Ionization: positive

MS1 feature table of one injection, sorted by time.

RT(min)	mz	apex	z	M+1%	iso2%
14.43	639.083	3.6e1	-	-	-
14.43	580.546	1.5e1	-	-	-
14.44	112.520	2.9e1	-	-	-
14.44	989.450	1.9e1	-	-	-
14.44	1023.367	2.4e1	1	50	-
14.45	599.374	2.1e1	-	-	-
14.45	566.526	2.0e1	-	-	-
14.46	139.990	8.0e1	-	-	-
14.46	143.960	4.1e1	-	-	-
14.46	543.158	3.8e1	-	-	-
14.47	507.232	7.1e1	-	-	-
14.47	312.252	4.8e1	-	-	-
14.47	141.000	3.2e1	-	-	-
14.47	641.070	3.1e1	-	-	-
14.47	538.153	1.9e1	-	-	-
14.47	592.539	1.8e1	-	-	-
14.47	263.228	1.4e1	-	-	-
14.48	184.984	7.0e1	-	-	-
14.48	314.264	3.8e1	-	-	-
14.48	502.197	2.7e1	-	-	-
14.48	685.075	2.3e1	-	-	-
14.48	468.257	2.0e1	-	-	-
14.48	594.560	1.9e1	-	-	-
14.48	496.438	1.6e1	-	-	-
14.48	578.522	1.5e1	-	-	-
14.48	606.552	1.4e1	-	-	-
14.49	467.243	6.9e1	-	-	-
14.49	290.603	4.3e1	-	-	-
14.49	576.516	1.5e1	-	-	-
14.49	554.524	1.4e1	-	-	-
14.49	540.162	6.4e1	-	-	-
14.49	186.981	3.6e1	-	-	-
14.49	367.175	2.9e1	-	-	-
14.49	101.075	2.0e1	-	-	-
14.50	352.302	4.2e1	-	-	-
14.51	302.962	5.3e1	-	-	-
14.51	182.958	3.2e1	-	-	-
14.51	485.249	2.9e1	-	-	-
14.51	417.210	2.6e1	-	-	-
14.51	618.546	1.6e1	-	-	-
14.52	965.450	6.8e1	-	-	-
14.52	1022.392	2.0e1	-	-	-
14.52	492.413	1.8e1	-	-	-
14.52	100.019	1.6e1	-	-	-
14.52	165.990	1.4e1	-	-	-
14.53	723.415	1.7e1	-	-	-
14.54	989.448	3.5e1	-	-	-
14.54	600.370	2.6e1	-	-	-
14.54	482.434	1.6e1	-	-	-
14.54	449.239	6.2e1	-	-	-
14.54	1023.393	3.5e1	-	-	-
14.54	765.390	2.4e1	-	-	-
14.55	680.415	2.7e1	-	-	-
14.56	947.440	2.4e1	-	-	-
14.56	101.073	2.3e1	-	-	-
14.57	113.971	1.7e1	-	-	-
14.58	290.597	4.9e1	-	-	-
14.58	270.593	3.8e1	-	-	-
14.58	571.431	1.6e1	-	-	-
14.58	566.522	1.6e1	-	-	-
14.59	140.997	4.4e1	-	-	-
14.59	503.198	1.9e1	-	-	-
14.60	543.146	4.5e1	-	-	-
14.60	243.878	3.9e1	-	-	-
14.60	758.458	2.8e1	-	-	-
14.60	608.554	1.7e1	-	-	-
14.60	764.396	3.6e1	-	-	-
14.60	511.192	3.3e1	-	-	-
14.60	291.598	3.0e1	-	-	-
14.60	512.195	2.9e1	1	45	-
14.60	186.975	2.9e1	-	-	-
14.61	467.240	7.5e1	-	-	-
14.61	639.071	4.1e1	-	-	-
14.61	968.479	2.3e1	-	-	-
14.62	142.991	2.2e1	-	-	-
14.62	503.186	1.9e1	-	-	-
14.63	1021.373	5.3e1	-	-	-
14.63	352.301	3.0e1	-	-	-
14.64	965.463	7.9e1	-	-	-
14.64	967.467	4.7e1	-	-	-
14.64	484.231	2.1e1	-	-	-
14.64	1025.375	1.9e1	-	-	-
14.64	291.099	1.7e1	-	-	-
14.65	485.249	3.1e1	-	-	-
14.65	947.455	2.5e1	-	-	-
14.65	417.226	2.5e1	-	-	-
14.65	829.422	1.8e1	-	-	-
14.65	588.706	1.7e1	-	-	-
14.65	512.697	1.7e1	-	-	-
14.65	655.292	5.3e1	-	-	-
14.65	302.966	5.1e1	-	-	-
14.65	636.246	4.4e1	-	-	-
14.65	1022.370	2.8e1	-	-	-
14.65	145.955	2.2e1	-	-	-
14.65	615.370	1.7e1	-	-	-
14.66	271.086	7.1e1	-	-	-
14.66	724.319	5.1e1	-	-	-
14.66	367.607	4.1e1	-	-	-
14.66	1141.459	3.7e1	-	-	-
14.66	537.162	3.3e1	-	-	-
